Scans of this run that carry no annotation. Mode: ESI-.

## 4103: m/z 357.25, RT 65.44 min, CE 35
| M/Z | relative abundance |
| ---: | ---: |
| 243.27 | 7 |
| 253.05 | 3 |
| 257.53 | 2 |
| 259.34 | 2 |
| 261.14 | 2 |
| 285.20 | 5 |
| 295.09 | 3 |
| 297.27 | 2 |
| 311.08 | 8 |
| 313.14 | 13 |
| 321.18 | 6 |
| 323.27 | 6 |
| 339.34 | 100 |
| 341.20 | 17 |

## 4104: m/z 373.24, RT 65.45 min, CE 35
| M/Z | relative abundance |
| ---: | ---: |
| 143.26 | 3 |
| 251.36 | 3 |
| 259.18 | 4 |
| 311.34 | 7 |
| 313.28 | 4 |
| 314.23 | 4 |
| 327.28 | 14 |
| 329.32 | 11 |
| 337.34 | 19 |
| 339.40 | 3 |
| 355.20 | 100 |
| 356.13 | 5 |
| 357.32 | 11 |
| 370.95 | 3 |

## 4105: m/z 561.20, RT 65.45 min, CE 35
| M/Z | relative abundance |
| ---: | ---: |
| 390.82 | 33 |
| 421.28 | 22 |
| 447.37 | 50 |
| 468.48 | 20 |
| 471.27 | 27 |
| 476.45 | 42 |
| 478.90 | 34 |
| 483.91 | 33 |
| 502.26 | 45 |
| 515.25 | 100 |
| 516.50 | 29 |
| 525.64 | 24 |
| 530.97 | 24 |
| 544.24 | 33 |

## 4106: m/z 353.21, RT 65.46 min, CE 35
| M/Z | relative abundance |
| ---: | ---: |
| 239.18 | 3 |
| 257.30 | 3 |
| 259.21 | 3 |
| 291.50 | 2 |
| 293.01 | 3 |
| 306.97 | 3 |
| 308.07 | 2 |
| 309.36 | 6 |
| 311.18 | 2 |
| 319.25 | 2 |
| 334.80 | 14 |
| 335.43 | 100 |
| 336.61 | 4 |
| 337.34 | 4 |

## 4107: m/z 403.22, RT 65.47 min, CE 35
| M/Z | relative abundance |
| ---: | ---: |
| 157.05 | 7 |
| 247.13 | 7 |
| 261.24 | 14 |
| 271.18 | 6 |
| 274.99 | 8 |
| 289.32 | 21 |
| 306.99 | 7 |
| 311.03 | 9 |
| 339.22 | 11 |
| 357.23 | 37 |
| 359.25 | 11 |
| 366.01 | 8 |
| 367.23 | 15 |
| 385.30 | 100 |

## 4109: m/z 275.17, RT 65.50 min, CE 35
| M/Z | relative abundance |
| ---: | ---: |
| 257.17 | 100 |
| 259.19 | 4 |

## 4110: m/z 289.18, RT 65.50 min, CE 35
| M/Z | relative abundance |
| ---: | ---: |
| 271.19 | 100 |
| 273.19 | 4 |

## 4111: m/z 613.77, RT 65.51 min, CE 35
| M/Z | relative abundance |
| ---: | ---: |
| 185.22 | 14 |
| 429.20 | 6 |
| 505.48 | 8 |
| 529.92 | 12 |
| 567.07 | 31 |
| 568.19 | 13 |
| 570.31 | 9 |
| 570.96 | 11 |
| 582.17 | 8 |
| 585.69 | 8 |
| 595.60 | 100 |
| 596.38 | 13 |
| 604.70 | 9 |
| 605.30 | 10 |

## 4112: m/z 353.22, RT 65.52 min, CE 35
| M/Z | relative abundance |
| ---: | ---: |
| 171.00 | 2 |
| 195.14 | 3 |
| 203.32 | 2 |
| 259.25 | 7 |
| 268.30 | 8 |
| 281.12 | 2 |
| 307.29 | 3 |
| 309.26 | 14 |
| 317.15 | 6 |
| 335.30 | 100 |
| 336.05 | 3 |
| 337.35 | 13 |

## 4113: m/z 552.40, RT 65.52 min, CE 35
| M/Z | relative abundance |
| ---: | ---: |
| 203.80 | 31 |
| 206.13 | 36 |
| 221.90 | 53 |
| 391.49 | 23 |
| 405.08 | 27 |
| 438.97 | 31 |
| 456.30 | 98 |
| 506.39 | 84 |
| 509.10 | 20 |
| 513.91 | 100 |
| 515.69 | 41 |
| 519.95 | 64 |
| 520.93 | 51 |
| 534.62 | 45 |

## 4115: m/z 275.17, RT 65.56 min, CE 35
| M/Z | relative abundance |
| ---: | ---: |
| 257.22 | 100 |
| 259.17 | 3 |

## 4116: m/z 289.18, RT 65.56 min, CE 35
| M/Z | relative abundance |
| ---: | ---: |
| 245.15 | 2 |
| 271.26 | 100 |
| 273.12 | 3 |

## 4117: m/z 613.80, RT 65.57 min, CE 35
| M/Z | relative abundance |
| ---: | ---: |
| 215.99 | 23 |
| 357.39 | 32 |
| 425.20 | 20 |
| 511.81 | 38 |
| 513.11 | 32 |
| 517.31 | 100 |
| 523.68 | 26 |
| 525.19 | 56 |
| 557.26 | 61 |
| 567.66 | 47 |
| 568.55 | 99 |
| 577.09 | 58 |
| 594.74 | 43 |
| 595.90 | 98 |

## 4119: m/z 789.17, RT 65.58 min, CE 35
| M/Z | relative abundance |
| ---: | ---: |
| 278.22 | 24 |
| 590.92 | 20 |
| 637.60 | 88 |
| 643.25 | 24 |
| 646.49 | 18 |
| 678.95 | 26 |
| 688.85 | 33 |
| 706.26 | 16 |
| 724.85 | 63 |
| 743.94 | 38 |
| 761.51 | 35 |
| 770.53 | 100 |
| 771.27 | 37 |
| 789.39 | 16 |

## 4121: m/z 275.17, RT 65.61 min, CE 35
| M/Z | relative abundance |
| ---: | ---: |
| 257.21 | 100 |
| 259.17 | 3 |

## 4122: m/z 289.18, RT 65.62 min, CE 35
| M/Z | relative abundance |
| ---: | ---: |
| 271.22 | 100 |

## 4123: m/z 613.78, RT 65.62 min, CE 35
| M/Z | relative abundance |
| ---: | ---: |
| 397.40 | 21 |
| 443.27 | 20 |
| 482.50 | 21 |
| 507.36 | 17 |
| 517.83 | 22 |
| 526.20 | 27 |
| 567.15 | 100 |
| 567.99 | 33 |
| 571.43 | 36 |
| 575.59 | 22 |
| 577.30 | 19 |
| 578.70 | 25 |
| 593.99 | 19 |
| 595.35 | 21 |

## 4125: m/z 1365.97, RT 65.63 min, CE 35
| M/Z | relative abundance |
| ---: | ---: |
| 1343.87 | 100 |

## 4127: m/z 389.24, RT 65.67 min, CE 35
| M/Z | relative abundance |
| ---: | ---: |
| 183.09 | 12 |
| 229.19 | 11 |
| 233.16 | 11 |
| 247.27 | 14 |
| 275.37 | 9 |
| 289.10 | 10 |
| 303.35 | 10 |
| 321.08 | 8 |
| 343.24 | 42 |
| 345.04 | 19 |
| 353.28 | 21 |
| 371.31 | 100 |
| 372.18 | 12 |
| 373.16 | 7 |

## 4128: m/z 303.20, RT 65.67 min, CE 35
| M/Z | relative abundance |
| ---: | ---: |
| 193.26 | 2 |
| 207.11 | 3 |
| 259.20 | 2 |
| 285.21 | 100 |
| 285.85 | 2 |
| 287.28 | 3 |

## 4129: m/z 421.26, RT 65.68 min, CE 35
| M/Z | relative abundance |
| ---: | ---: |
| 207.11 | 10 |
| 275.29 | 12 |
| 281.26 | 11 |
| 325.53 | 16 |
| 341.48 | 15 |
| 349.43 | 20 |
| 357.40 | 100 |
| 367.36 | 10 |
| 375.32 | 31 |
| 377.32 | 16 |
| 385.35 | 33 |
| 386.16 | 29 |
| 403.37 | 23 |
| 404.00 | 12 |

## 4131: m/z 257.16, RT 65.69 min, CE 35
| M/Z | relative abundance |
| ---: | ---: |
| 92.90 | 9 |
| 138.99 | 4 |
| 179.06 | 6 |
| 185.15 | 7 |
| 193.07 | 6 |
| 195.15 | 5 |
| 197.13 | 20 |
| 210.97 | 23 |
| 213.10 | 98 |
| 221.10 | 11 |
| 229.22 | 9 |
| 239.23 | 100 |
| 241.15 | 68 |
| 256.99 | 5 |

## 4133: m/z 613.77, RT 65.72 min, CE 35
| M/Z | relative abundance |
| ---: | ---: |
| 230.12 | 23 |
| 243.16 | 65 |
| 248.99 | 23 |
| 481.48 | 42 |
| 507.94 | 36 |
| 517.75 | 34 |
| 519.17 | 21 |
| 529.15 | 39 |
| 567.52 | 40 |
| 570.23 | 28 |
| 581.95 | 100 |
| 584.75 | 27 |
| 595.07 | 90 |
| 597.03 | 28 |

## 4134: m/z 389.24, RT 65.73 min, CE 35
| M/Z | relative abundance |
| ---: | ---: |
| 259.82 | 7 |
| 271.25 | 8 |
| 275.35 | 9 |
| 292.95 | 19 |
| 329.16 | 11 |
| 333.32 | 7 |
| 343.21 | 20 |
| 345.27 | 23 |
| 353.24 | 8 |
| 355.54 | 9 |
| 357.17 | 8 |
| 369.24 | 11 |
| 370.53 | 28 |
| 371.33 | 100 |

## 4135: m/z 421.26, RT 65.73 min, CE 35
| M/Z | relative abundance |
| ---: | ---: |
| 138.97 | 18 |
| 151.19 | 30 |
| 325.18 | 17 |
| 343.18 | 60 |
| 349.27 | 21 |
| 357.45 | 78 |
| 363.28 | 21 |
| 373.56 | 27 |
| 374.94 | 96 |
| 377.68 | 100 |
| 385.33 | 45 |
| 403.09 | 30 |
| 403.81 | 56 |
| 405.17 | 60 |

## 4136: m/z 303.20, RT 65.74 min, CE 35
| M/Z | relative abundance |
| ---: | ---: |
| 241.16 | 3 |
| 259.21 | 3 |
| 285.20 | 100 |

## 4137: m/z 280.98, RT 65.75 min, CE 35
| M/Z | relative abundance |
| ---: | ---: |
| 142.80 | 5 |
| 164.96 | 11 |
| 181.20 | 9 |
| 186.81 | 9 |
| 221.13 | 5 |
| 223.09 | 7 |
| 234.98 | 25 |
| 235.62 | 5 |
| 236.93 | 61 |
| 248.21 | 8 |
| 261.13 | 9 |
| 262.66 | 20 |
| 263.28 | 100 |
| 265.14 | 42 |

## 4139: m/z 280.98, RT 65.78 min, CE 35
| M/Z | relative abundance |
| ---: | ---: |
| 133.21 | 4 |
| 163.10 | 8 |
| 181.62 | 6 |
| 221.14 | 16 |
| 223.07 | 6 |
| 237.21 | 68 |
| 239.50 | 20 |
| 240.65 | 12 |
| 252.31 | 4 |
| 253.52 | 5 |
| 262.11 | 7 |
| 262.90 | 100 |
| 263.51 | 21 |
| 265.15 | 72 |

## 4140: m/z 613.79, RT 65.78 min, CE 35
| M/Z | relative abundance |
| ---: | ---: |
| 235.31 | 31 |
| 271.88 | 22 |
| 327.84 | 22 |
| 382.74 | 38 |
| 444.40 | 33 |
| 475.94 | 15 |
| 513.62 | 14 |
| 524.32 | 17 |
| 534.04 | 29 |
| 540.73 | 25 |
| 567.49 | 100 |
| 575.47 | 15 |
| 595.21 | 58 |
| 596.07 | 63 |

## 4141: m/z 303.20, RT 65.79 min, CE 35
| M/Z | relative abundance |
| ---: | ---: |
| 191.33 | 5 |
| 257.12 | 4 |
| 285.27 | 100 |
| 287.50 | 4 |
| 294.11 | 4 |

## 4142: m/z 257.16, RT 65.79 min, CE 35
| M/Z | relative abundance |
| ---: | ---: |
| 74.88 | 4 |
| 92.88 | 8 |
| 94.86 | 6 |
| 113.06 | 4 |
| 155.08 | 3 |
| 195.20 | 11 |
| 197.34 | 11 |
| 211.23 | 14 |
| 213.18 | 100 |
| 221.07 | 16 |
| 229.11 | 4 |
| 237.20 | 9 |
| 239.05 | 99 |
| 241.17 | 36 |

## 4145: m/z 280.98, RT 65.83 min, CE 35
| M/Z | relative abundance |
| ---: | ---: |
| 112.80 | 6 |
| 139.01 | 3 |
| 157.03 | 5 |
| 179.04 | 12 |
| 187.22 | 8 |
| 195.49 | 4 |
| 209.33 | 7 |
| 219.24 | 7 |
| 225.31 | 7 |
| 237.19 | 47 |
| 238.50 | 3 |
| 262.17 | 9 |
| 263.14 | 100 |
| 265.17 | 60 |

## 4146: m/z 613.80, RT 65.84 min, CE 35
| M/Z | relative abundance |
| ---: | ---: |
| 283.96 | 35 |
| 425.73 | 26 |
| 529.73 | 43 |
| 545.39 | 28 |
| 550.66 | 51 |
| 552.72 | 50 |
| 553.66 | 24 |
| 567.16 | 100 |
| 568.36 | 62 |
| 569.20 | 42 |
| 578.03 | 28 |
| 583.29 | 38 |
| 595.13 | 35 |
| 595.96 | 33 |

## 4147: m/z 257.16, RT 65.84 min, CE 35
| M/Z | relative abundance |
| ---: | ---: |
| 74.94 | 3 |
| 92.85 | 5 |
| 143.22 | 5 |
| 185.26 | 5 |
| 195.30 | 2 |
| 197.18 | 20 |
| 211.06 | 17 |
| 213.13 | 100 |
| 217.12 | 5 |
| 221.23 | 5 |
| 229.29 | 5 |
| 239.19 | 92 |
| 239.96 | 3 |
| 241.21 | 94 |

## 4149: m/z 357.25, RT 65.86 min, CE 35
| M/Z | relative abundance |
| ---: | ---: |
| 173.01 | 4 |
| 227.36 | 4 |
| 263.18 | 3 |
| 285.19 | 6 |
| 295.20 | 4 |
| 297.20 | 12 |
| 299.39 | 6 |
| 311.03 | 14 |
| 313.36 | 2 |
| 315.32 | 4 |
| 323.27 | 4 |
| 339.32 | 100 |
| 339.99 | 3 |
| 341.18 | 22 |

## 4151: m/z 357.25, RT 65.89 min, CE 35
| M/Z | relative abundance |
| ---: | ---: |
| 213.05 | 2 |
| 243.29 | 3 |
| 255.37 | 4 |
| 267.05 | 2 |
| 287.30 | 2 |
| 299.13 | 4 |
| 311.15 | 10 |
| 313.38 | 13 |
| 321.13 | 3 |
| 323.22 | 6 |
| 339.37 | 100 |
| 340.22 | 7 |
| 341.34 | 16 |
| 353.29 | 3 |

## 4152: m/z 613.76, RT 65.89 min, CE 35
| M/Z | relative abundance |
| ---: | ---: |
| 274.98 | 22 |
| 437.76 | 31 |
| 459.96 | 20 |
| 499.38 | 17 |
| 517.21 | 36 |
| 529.37 | 19 |
| 533.57 | 32 |
| 567.22 | 33 |
| 568.03 | 44 |
| 570.53 | 20 |
| 577.42 | 21 |
| 584.81 | 31 |
| 595.16 | 100 |
| 596.72 | 67 |

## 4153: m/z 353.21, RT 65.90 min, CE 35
| M/Z | relative abundance |
| ---: | ---: |
| 157.30 | 3 |
| 170.10 | 3 |
| 225.36 | 4 |
| 230.96 | 4 |
| 259.24 | 4 |
| 293.52 | 4 |
| 294.98 | 3 |
| 306.83 | 7 |
| 308.29 | 5 |
| 309.40 | 7 |
| 317.30 | 6 |
| 318.30 | 3 |
| 335.36 | 100 |
| 337.28 | 6 |

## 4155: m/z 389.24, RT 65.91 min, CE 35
| M/Z | relative abundance |
| ---: | ---: |
| 261.31 | 14 |
| 275.27 | 9 |
| 292.85 | 12 |
| 309.12 | 7 |
| 335.47 | 10 |
| 342.84 | 38 |
| 345.19 | 9 |
| 347.04 | 7 |
| 351.10 | 8 |
| 353.31 | 39 |
| 357.41 | 8 |
| 361.05 | 6 |
| 371.22 | 100 |
| 372.26 | 14 |

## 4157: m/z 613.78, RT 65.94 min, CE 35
| M/Z | relative abundance |
| ---: | ---: |
| 286.11 | 31 |
| 426.37 | 55 |
| 456.57 | 33 |
| 485.06 | 29 |
| 518.41 | 37 |
| 527.75 | 46 |
| 549.23 | 42 |
| 564.10 | 45 |
| 567.36 | 32 |
| 577.61 | 79 |
| 590.19 | 34 |
| 595.46 | 100 |
| 606.13 | 59 |
| 609.20 | 33 |

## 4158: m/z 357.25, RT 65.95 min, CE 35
| M/Z | relative abundance |
| ---: | ---: |
| 269.16 | 2 |
| 285.15 | 4 |
| 297.27 | 7 |
| 299.32 | 2 |
| 311.00 | 12 |
| 313.26 | 5 |
| 314.45 | 2 |
| 321.51 | 4 |
| 323.26 | 8 |
| 339.28 | 100 |
| 339.91 | 2 |
| 341.26 | 24 |

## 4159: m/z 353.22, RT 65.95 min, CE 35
| M/Z | relative abundance |
| ---: | ---: |
| 195.12 | 4 |
| 213.39 | 4 |
| 257.25 | 4 |
| 259.11 | 4 |
| 267.03 | 5 |
| 308.35 | 4 |
| 309.41 | 7 |
| 317.27 | 4 |
| 318.15 | 5 |
| 325.21 | 5 |
| 330.19 | 7 |
| 335.26 | 100 |
| 335.98 | 4 |
| 337.39 | 16 |

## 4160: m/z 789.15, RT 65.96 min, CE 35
| M/Z | relative abundance |
| ---: | ---: |
| 458.31 | 68 |
| 502.30 | 19 |
| 534.86 | 30 |
| 613.60 | 30 |
| 636.03 | 20 |
| 662.03 | 20 |
| 694.82 | 25 |
| 724.16 | 32 |
| 727.49 | 21 |
| 743.42 | 79 |
| 751.32 | 72 |
| 752.03 | 58 |
| 770.87 | 100 |
| 787.64 | 41 |

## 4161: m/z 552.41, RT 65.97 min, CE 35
| M/Z | relative abundance |
| ---: | ---: |
| 219.82 | 57 |
| 221.90 | 97 |
| 456.33 | 79 |
| 457.21 | 25 |
| 494.61 | 32 |
| 505.68 | 85 |
| 508.55 | 58 |
| 514.29 | 27 |
| 516.14 | 100 |
| 533.70 | 47 |
| 534.32 | 25 |
| 535.10 | 32 |
| 537.30 | 72 |
| 552.51 | 27 |

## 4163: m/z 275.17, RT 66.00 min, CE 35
| M/Z | relative abundance |
| ---: | ---: |
| 257.16 | 100 |
| 259.14 | 3 |

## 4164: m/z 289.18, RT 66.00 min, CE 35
| M/Z | relative abundance |
| ---: | ---: |
| 271.21 | 100 |
| 273.15 | 4 |

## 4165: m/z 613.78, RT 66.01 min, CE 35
| M/Z | relative abundance |
| ---: | ---: |
| 381.12 | 100 |
| 438.29 | 18 |
| 451.41 | 20 |
| 468.95 | 43 |
| 519.94 | 17 |
| 522.84 | 28 |
| 545.46 | 36 |
| 566.79 | 32 |
| 567.93 | 56 |
| 569.33 | 50 |
| 570.50 | 18 |
| 591.13 | 26 |
| 595.14 | 34 |
| 596.07 | 60 |

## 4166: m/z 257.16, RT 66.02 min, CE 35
| M/Z | relative abundance |
| ---: | ---: |
| 74.76 | 4 |
| 92.91 | 16 |
| 143.10 | 4 |
| 195.09 | 7 |
| 197.13 | 29 |
| 211.05 | 11 |
| 213.19 | 94 |
| 221.42 | 5 |
| 227.08 | 6 |
| 229.09 | 6 |
| 239.16 | 100 |
| 240.27 | 4 |
| 241.15 | 81 |
| 241.99 | 4 |

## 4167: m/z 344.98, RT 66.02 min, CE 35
| M/Z | relative abundance |
| ---: | ---: |
| 202.15 | 3 |
| 272.81 | 2 |
| 281.07 | 95 |
| 283.30 | 9 |
| 285.39 | 3 |
| 299.13 | 9 |
| 300.90 | 13 |
| 309.19 | 11 |
| 317.12 | 5 |
| 327.09 | 100 |
| 327.86 | 5 |

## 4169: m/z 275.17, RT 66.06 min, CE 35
| M/Z | relative abundance |
| ---: | ---: |
| 257.26 | 100 |
| 259.24 | 2 |

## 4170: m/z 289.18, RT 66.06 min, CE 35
| M/Z | relative abundance |
| ---: | ---: |
| 271.17 | 100 |

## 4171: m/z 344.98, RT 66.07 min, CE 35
| M/Z | relative abundance |
| ---: | ---: |
| 215.11 | 2 |
| 249.33 | 3 |
| 281.08 | 100 |
| 283.24 | 7 |
| 291.33 | 3 |
| 298.21 | 3 |
| 299.16 | 3 |
| 300.94 | 4 |
| 309.23 | 4 |
| 317.28 | 4 |
| 326.38 | 22 |
| 327.35 | 70 |
| 328.47 | 3 |

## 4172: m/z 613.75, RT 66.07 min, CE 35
| M/Z | relative abundance |
| ---: | ---: |
| 327.36 | 7 |
| 329.13 | 7 |
| 351.13 | 9 |
| 370.52 | 8 |
| 389.29 | 7 |
| 431.46 | 10 |
| 444.39 | 7 |
| 457.64 | 8 |
| 487.93 | 8 |
| 527.87 | 8 |
| 567.25 | 17 |
| 577.26 | 11 |
| 590.75 | 8 |
| 595.52 | 100 |

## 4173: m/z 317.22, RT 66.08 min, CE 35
| M/Z | relative abundance |
| ---: | ---: |
| 255.10 | 2 |
| 271.07 | 2 |
| 273.09 | 2 |
| 299.21 | 100 |
| 301.33 | 4 |

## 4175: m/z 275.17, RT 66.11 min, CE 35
| M/Z | relative abundance |
| ---: | ---: |
| 257.17 | 100 |
| 259.16 | 3 |

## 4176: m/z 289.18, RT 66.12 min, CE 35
| M/Z | relative abundance |
| ---: | ---: |
| 245.01 | 2 |
| 271.21 | 100 |

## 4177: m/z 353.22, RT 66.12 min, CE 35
| M/Z | relative abundance |
| ---: | ---: |
| 170.98 | 3 |
| 241.25 | 4 |
| 251.40 | 3 |
| 257.55 | 3 |
| 259.17 | 13 |
| 278.84 | 7 |
| 293.28 | 3 |
| 307.12 | 10 |
| 309.32 | 15 |
| 314.06 | 5 |
| 317.14 | 3 |
| 335.35 | 100 |
| 336.21 | 7 |
| 337.32 | 29 |

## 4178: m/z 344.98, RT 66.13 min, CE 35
| M/Z | relative abundance |
| ---: | ---: |
| 199.03 | 3 |
| 201.31 | 2 |
| 227.16 | 2 |
| 249.35 | 3 |
| 259.21 | 3 |
| 267.43 | 4 |
| 281.06 | 100 |
| 299.35 | 3 |
| 301.08 | 7 |
| 309.29 | 14 |
| 326.29 | 15 |
| 327.36 | 58 |
| 328.55 | 3 |
| 329.52 | 2 |

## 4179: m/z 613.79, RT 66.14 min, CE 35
| M/Z | relative abundance |
| ---: | ---: |
| 217.12 | 50 |
| 283.87 | 21 |
| 310.90 | 21 |
| 341.00 | 50 |
| 484.78 | 71 |
| 492.29 | 19 |
| 545.25 | 19 |
| 550.56 | 23 |
| 553.94 | 41 |
| 567.37 | 54 |
| 569.89 | 33 |
| 577.40 | 27 |
| 595.38 | 24 |
| 604.75 | 100 |

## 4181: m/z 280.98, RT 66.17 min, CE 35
| M/Z | relative abundance |
| ---: | ---: |
| 130.75 | 39 |
| 179.02 | 10 |
| 192.14 | 14 |
| 195.21 | 8 |
| 203.18 | 17 |
| 219.25 | 9 |
| 223.05 | 14 |
| 235.13 | 11 |
| 237.10 | 44 |
| 239.10 | 9 |
| 250.14 | 6 |
| 262.66 | 27 |
| 263.32 | 100 |
| 265.08 | 29 |

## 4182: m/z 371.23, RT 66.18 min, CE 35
| M/Z | relative abundance |
| ---: | ---: |
| 155.04 | 3 |
| 199.02 | 2 |
| 201.24 | 4 |
| 255.06 | 3 |
| 261.88 | 2 |
| 277.21 | 3 |
| 282.16 | 3 |
| 297.25 | 2 |
| 311.00 | 6 |
| 325.13 | 10 |
| 327.22 | 6 |
| 335.17 | 11 |
| 353.28 | 100 |
| 355.21 | 9 |

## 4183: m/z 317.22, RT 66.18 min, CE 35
| M/Z | relative abundance |
| ---: | ---: |
| 237.19 | 2 |
| 271.15 | 4 |
| 273.09 | 3 |
| 299.25 | 100 |

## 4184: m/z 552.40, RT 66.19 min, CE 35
| M/Z | relative abundance |
| ---: | ---: |
| 270.09 | 26 |
| 380.40 | 20 |
| 423.54 | 16 |
| 453.41 | 30 |
| 454.16 | 15 |
| 455.35 | 18 |
| 456.15 | 100 |
| 467.99 | 14 |
| 474.87 | 32 |
| 481.12 | 23 |
| 507.58 | 54 |
| 516.26 | 17 |
| 522.77 | 32 |
| 534.98 | 37 |

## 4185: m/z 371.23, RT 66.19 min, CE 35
| M/Z | relative abundance |
| ---: | ---: |
| 279.23 | 6 |
| 283.24 | 6 |
| 309.26 | 4 |
| 311.53 | 5 |
| 313.50 | 8 |
| 315.56 | 3 |
| 326.77 | 15 |
| 328.67 | 6 |
| 337.34 | 10 |
| 339.37 | 5 |
| 345.04 | 7 |
| 346.29 | 6 |
| 355.23 | 100 |
| 357.14 | 19 |

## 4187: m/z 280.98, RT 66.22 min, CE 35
| M/Z | relative abundance |
| ---: | ---: |
| 138.10 | 6 |
| 163.23 | 7 |
| 166.88 | 8 |
| 183.32 | 8 |
| 205.05 | 5 |
| 209.69 | 15 |
| 223.38 | 5 |
| 235.13 | 13 |
| 237.08 | 51 |
| 245.02 | 7 |
| 253.21 | 7 |
| 263.19 | 100 |
| 265.07 | 63 |
| 266.38 | 10 |

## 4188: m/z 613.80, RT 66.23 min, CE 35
| M/Z | relative abundance |
| ---: | ---: |
| 313.15 | 41 |
| 483.44 | 27 |
| 517.33 | 30 |
| 528.59 | 24 |
| 537.47 | 44 |
| 550.92 | 45 |
| 567.19 | 84 |
| 568.13 | 25 |
| 570.20 | 21 |
| 577.09 | 22 |
| 577.81 | 32 |
| 586.27 | 35 |
| 595.43 | 100 |
| 596.16 | 34 |

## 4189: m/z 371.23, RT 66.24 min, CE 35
| M/Z | relative abundance |
| ---: | ---: |
| 241.26 | 5 |
| 267.00 | 3 |
| 271.28 | 3 |
| 275.10 | 4 |
| 309.47 | 4 |
| 311.30 | 2 |
| 325.19 | 6 |
| 325.93 | 2 |
| 326.96 | 8 |
| 333.32 | 6 |
| 335.24 | 12 |
| 353.40 | 100 |
| 355.26 | 7 |
| 363.36 | 5 |

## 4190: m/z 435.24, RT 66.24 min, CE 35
| M/Z | relative abundance |
| ---: | ---: |
| 277.45 | 24 |
| 291.45 | 27 |
| 319.93 | 14 |
| 353.26 | 25 |
| 371.43 | 23 |
| 389.83 | 22 |
| 391.23 | 61 |
| 392.38 | 57 |
| 397.32 | 19 |
| 399.35 | 29 |
| 400.15 | 16 |
| 404.12 | 15 |
| 417.23 | 100 |
| 418.40 | 19 |

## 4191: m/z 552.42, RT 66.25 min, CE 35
| M/Z | relative abundance |
| ---: | ---: |
| 221.77 | 68 |
| 404.98 | 29 |
| 444.99 | 23 |
| 456.17 | 100 |
| 460.47 | 33 |
| 483.92 | 33 |
| 486.53 | 43 |
| 489.11 | 44 |
| 505.05 | 26 |
| 506.11 | 30 |
| 508.01 | 43 |
| 509.56 | 54 |
| 515.96 | 28 |
| 535.82 | 38 |

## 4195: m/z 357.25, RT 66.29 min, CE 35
| M/Z | relative abundance |
| ---: | ---: |
| 171.00 | 3 |
| 227.21 | 2 |
| 255.14 | 4 |
| 257.42 | 2 |
| 258.97 | 4 |
| 295.38 | 3 |
| 310.90 | 16 |
| 313.20 | 9 |
| 315.29 | 4 |
| 323.34 | 9 |
| 339.25 | 100 |
| 340.13 | 3 |
| 341.17 | 20 |
| 341.81 | 2 |

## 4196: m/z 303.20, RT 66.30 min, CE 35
| M/Z | relative abundance |
| ---: | ---: |
| 285.22 | 100 |

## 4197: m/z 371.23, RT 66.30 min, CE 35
| M/Z | relative abundance |
| ---: | ---: |
| 241.30 | 2 |
| 285.41 | 2 |
| 299.47 | 2 |
| 309.14 | 4 |
| 311.32 | 3 |
| 313.18 | 3 |
| 325.15 | 7 |
| 327.18 | 6 |
| 335.24 | 4 |
| 339.44 | 5 |
| 343.27 | 6 |
| 353.25 | 100 |
| 355.43 | 5 |
| 362.54 | 3 |

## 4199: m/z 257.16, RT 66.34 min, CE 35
| M/Z | relative abundance |
| ---: | ---: |
| 76.81 | 3 |
| 93.09 | 6 |
| 143.08 | 2 |
| 177.22 | 3 |
| 197.22 | 10 |
| 211.11 | 5 |
| 213.22 | 100 |
| 221.12 | 5 |
| 222.98 | 2 |
| 229.26 | 3 |
| 239.15 | 67 |
| 241.15 | 75 |
| 243.00 | 2 |
| 257.46 | 4 |

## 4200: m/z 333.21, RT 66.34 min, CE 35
| M/Z | relative abundance |
| ---: | ---: |
| 221.23 | 5 |
| 231.10 | 2 |
| 255.18 | 12 |
| 271.36 | 15 |
| 273.44 | 3 |
| 289.21 | 5 |
| 297.21 | 13 |
| 315.22 | 100 |
| 316.19 | 2 |

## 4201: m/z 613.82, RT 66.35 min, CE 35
| M/Z | relative abundance |
| ---: | ---: |
| 281.83 | 17 |
| 395.28 | 12 |
| 463.28 | 13 |
| 500.14 | 17 |
| 507.47 | 12 |
| 514.33 | 17 |
| 517.54 | 17 |
| 532.08 | 33 |
| 567.22 | 48 |
| 568.31 | 22 |
| 570.13 | 22 |
| 585.65 | 30 |
| 595.93 | 100 |
| 604.41 | 49 |

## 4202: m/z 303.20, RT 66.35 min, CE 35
| M/Z | relative abundance |
| ---: | ---: |
| 241.39 | 4 |
| 267.22 | 2 |
| 285.27 | 100 |
| 287.38 | 3 |

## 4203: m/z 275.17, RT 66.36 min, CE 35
| M/Z | relative abundance |
| ---: | ---: |
| 258.22 | 100 |
| 260.19 | 3 |

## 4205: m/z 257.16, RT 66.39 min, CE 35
| M/Z | relative abundance |
| ---: | ---: |
| 74.96 | 4 |
| 92.93 | 6 |
| 156.98 | 4 |
| 184.98 | 3 |
| 195.08 | 6 |
| 197.14 | 17 |
| 210.95 | 3 |
| 213.23 | 100 |
| 215.25 | 5 |
| 221.17 | 15 |
| 227.03 | 5 |
| 229.21 | 14 |
| 239.14 | 76 |
| 241.07 | 70 |

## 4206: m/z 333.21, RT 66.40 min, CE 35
| M/Z | relative abundance |
| ---: | ---: |
| 255.07 | 12 |
| 271.28 | 14 |
| 287.19 | 2 |
| 289.16 | 5 |
| 297.19 | 15 |
| 315.16 | 100 |

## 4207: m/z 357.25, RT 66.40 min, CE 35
| M/Z | relative abundance |
| ---: | ---: |
| 259.31 | 4 |
| 297.32 | 3 |
| 299.51 | 4 |
| 311.09 | 10 |
| 316.17 | 3 |
| 323.33 | 5 |
| 339.37 | 100 |
| 340.82 | 2 |
| 341.49 | 9 |

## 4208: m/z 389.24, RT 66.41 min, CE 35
| M/Z | relative abundance |
| ---: | ---: |
| 204.96 | 10 |
| 275.34 | 13 |
| 289.37 | 28 |
| 293.09 | 12 |
| 317.36 | 18 |
| 325.33 | 9 |
| 326.85 | 10 |
| 327.56 | 11 |
| 343.21 | 26 |
| 345.20 | 14 |
| 353.14 | 13 |
| 357.44 | 16 |
| 371.34 | 100 |
| 372.24 | 14 |

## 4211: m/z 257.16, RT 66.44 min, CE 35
| M/Z | relative abundance |
| ---: | ---: |
| 74.99 | 6 |
| 76.76 | 4 |
| 92.87 | 6 |
| 185.33 | 3 |
| 195.19 | 9 |
| 197.10 | 15 |
| 211.15 | 11 |
| 213.21 | 100 |
| 214.24 | 6 |
| 221.13 | 9 |
| 229.35 | 6 |
| 237.33 | 7 |
| 239.20 | 66 |
| 241.19 | 85 |

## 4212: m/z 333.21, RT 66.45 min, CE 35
| M/Z | relative abundance |
| ---: | ---: |
| 195.20 | 3 |
| 255.23 | 21 |
| 271.27 | 12 |
| 289.18 | 12 |
| 297.37 | 2 |
| 299.27 | 5 |
| 315.32 | 100 |

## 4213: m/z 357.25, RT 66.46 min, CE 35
| M/Z | relative abundance |
| ---: | ---: |
| 189.06 | 2 |
| 255.36 | 3 |
| 257.20 | 4 |
| 269.06 | 5 |
| 271.11 | 3 |
| 283.24 | 6 |
| 295.47 | 4 |
| 311.11 | 5 |
| 313.08 | 8 |
| 321.38 | 4 |
| 323.32 | 5 |
| 339.24 | 100 |
| 340.08 | 3 |
| 341.41 | 15 |

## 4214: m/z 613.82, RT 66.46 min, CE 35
| M/Z | relative abundance |
| ---: | ---: |
| 301.36 | 17 |
| 421.26 | 48 |
| 439.25 | 12 |
| 454.88 | 17 |
| 518.35 | 49 |
| 543.97 | 17 |
| 549.38 | 15 |
| 556.19 | 10 |
| 567.36 | 100 |
| 568.67 | 26 |
| 590.72 | 41 |
| 595.77 | 56 |
| 596.83 | 18 |
| 606.43 | 20 |

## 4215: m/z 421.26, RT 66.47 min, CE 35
| M/Z | relative abundance |
| ---: | ---: |
| 325.64 | 12 |
| 330.90 | 11 |
| 339.35 | 10 |
| 341.40 | 10 |
| 357.48 | 52 |
| 363.26 | 19 |
| 375.11 | 27 |
| 377.25 | 52 |
| 377.86 | 11 |
| 386.23 | 100 |
| 398.95 | 13 |
| 402.79 | 45 |
| 403.55 | 45 |
| 404.19 | 23 |

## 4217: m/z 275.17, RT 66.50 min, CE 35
| M/Z | relative abundance |
| ---: | ---: |
| 257.18 | 100 |
| 259.27 | 2 |

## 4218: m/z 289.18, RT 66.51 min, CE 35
| M/Z | relative abundance |
| ---: | ---: |
| 271.20 | 100 |
| 273.28 | 6 |

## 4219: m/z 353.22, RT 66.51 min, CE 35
| M/Z | relative abundance |
| ---: | ---: |
| 257.20 | 3 |
| 259.29 | 9 |
| 271.29 | 3 |
| 291.25 | 7 |
| 309.30 | 11 |
| 317.56 | 7 |
| 318.45 | 3 |
| 335.33 | 100 |
| 336.22 | 5 |
| 337.41 | 8 |

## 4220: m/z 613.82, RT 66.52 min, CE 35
| M/Z | relative abundance |
| ---: | ---: |
| 348.33 | 12 |
| 412.56 | 18 |
| 483.34 | 15 |
| 545.17 | 14 |
| 548.91 | 11 |
| 557.40 | 16 |
| 567.73 | 100 |
| 568.89 | 69 |
| 569.65 | 22 |
| 570.54 | 13 |
| 571.73 | 21 |
| 595.42 | 92 |
| 596.26 | 35 |
| 602.82 | 23 |

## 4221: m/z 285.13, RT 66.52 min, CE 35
| M/Z | relative abundance |
| ---: | ---: |
| 86.97 | 3 |
| 217.20 | 3 |
| 221.27 | 3 |
| 223.27 | 7 |
| 225.24 | 6 |
| 239.01 | 13 |
| 241.07 | 23 |
| 242.04 | 11 |
| 243.12 | 7 |
| 249.54 | 3 |
| 267.03 | 100 |
| 268.06 | 14 |
| 269.23 | 16 |

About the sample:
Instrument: LTQ-FT (Thermo Fisher Scientific)
Run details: blank injection
Study: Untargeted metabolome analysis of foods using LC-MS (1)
